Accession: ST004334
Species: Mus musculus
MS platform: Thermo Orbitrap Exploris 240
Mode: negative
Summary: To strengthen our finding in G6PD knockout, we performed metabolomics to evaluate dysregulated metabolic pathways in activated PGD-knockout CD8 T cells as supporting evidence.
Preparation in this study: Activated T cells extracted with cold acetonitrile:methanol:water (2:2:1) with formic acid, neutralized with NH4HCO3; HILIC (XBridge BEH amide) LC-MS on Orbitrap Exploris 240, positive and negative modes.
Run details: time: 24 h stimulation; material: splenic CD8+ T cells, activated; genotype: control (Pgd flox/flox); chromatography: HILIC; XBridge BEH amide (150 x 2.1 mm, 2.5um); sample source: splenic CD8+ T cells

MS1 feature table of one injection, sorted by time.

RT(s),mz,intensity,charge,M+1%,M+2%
1024,271.082,1.4e5,1,5,-
1024,156.078,1.2e5,1,4,-
1024,293.064,9.8e4,1,6,-
1024,174.102,5.2e4,-,-,-
1024,347.215,4.0e4,1,13,-
1027,145.098,4.4e5,-,-,-
1028,179.038,1.3e5,-,-,-
1028,174.955,7.2e4,-,-,-
1028,221.031,5.2e4,-,-,-
1031,194.906,4.0e5,-,-,-
1031,121.030,2.4e5,-,-,-
1031,319.064,1.8e5,1,3,6
1031,178.973,1.7e5,-,-,-
1031,227.102,9.8e4,1,8,-
1032,174.947,2.7e5,-,-,-
1032,265.057,7.1e4,-,-,-
1032,185.091,4.4e4,-,-,-
1033,78.959,1.7e5,-,-,-
1035,119.017,2.9e5,-,-,-
1037,194.906,5.3e5,-,-,-
1037,174.947,3.3e5,-,-,-
1037,178.973,1.8e5,-,-,-
1042,155.002,4.4e5,-,-,-
1044,119.017,2.6e5,-,-,-
1044,133.014,1.8e5,-,-,-
1046,146.046,3.9e4,-,-,-
1047,174.947,4.6e5,-,-,-
1047,208.935,7.4e4,-,-,-
1050,89.025,7.0e5,-,-,-
1052,121.030,2.4e5,-,-,-
1052,178.973,1.8e5,-,-,-
1053,78.959,1.7e5,-,-,-
1055,123.902,1.6e5,-,-,-
1055,132.030,1.0e5,-,-,-
1056,125.900,9.8e4,-,-,-
1057,178.973,2.0e5,-,-,-
1059,174.947,7.5e5,-,-,-
1059,194.906,6.6e5,-,-,-
1063,234.914,4.6e5,-,-,-
1063,194.947,1.8e5,-,-,-
1063,111.009,1.4e5,-,-,-
1068,178.973,1.9e5,-,-,-
1069,234.914,5.4e5,-,-,-
1069,155.002,4.2e5,-,-,-
1073,173.009,3.7e4,-,-,-
1074,89.025,6.9e5,-,-,-
1074,111.009,1.6e5,1,4,-
1074,192.023,1.3e5,-,-,-
1076,194.946,2.1e5,-,-,-
1077,176.936,1.4e5,-,-,-
1081,121.030,2.3e5,-,-,-
1083,193.026,5.2e4,-,-,-
1084,133.014,1.3e5,-,-,-
1086,155.002,4.3e5,-,-,-
1090,234.914,7.1e5,-,-,-
1090,194.946,2.3e5,-,-,-
1090,176.936,1.6e5,-,-,-
1090,314.906,3.7e4,-,-,-
1104,141.017,7.3e5,-,-,-
1109,196.895,2.1e5,-,-,-
1113,155.002,4.4e5,-,-,-
1115,194.946,2.5e5,-,-,-
1117,176.936,1.7e5,-,-,-
1118,89.024,7.1e5,-,-,-
1126,194.946,2.4e5,-,-,-
1129,176.936,1.6e5,-,-,-
1151,155.002,4.4e5,-,-,-
1155,89.024,7.1e5,-,-,-
1162,141.017,5.1e5,-,-,-
1162,155.002,4.3e5,-,-,-
1179,155.002,4.4e5,-,-,-
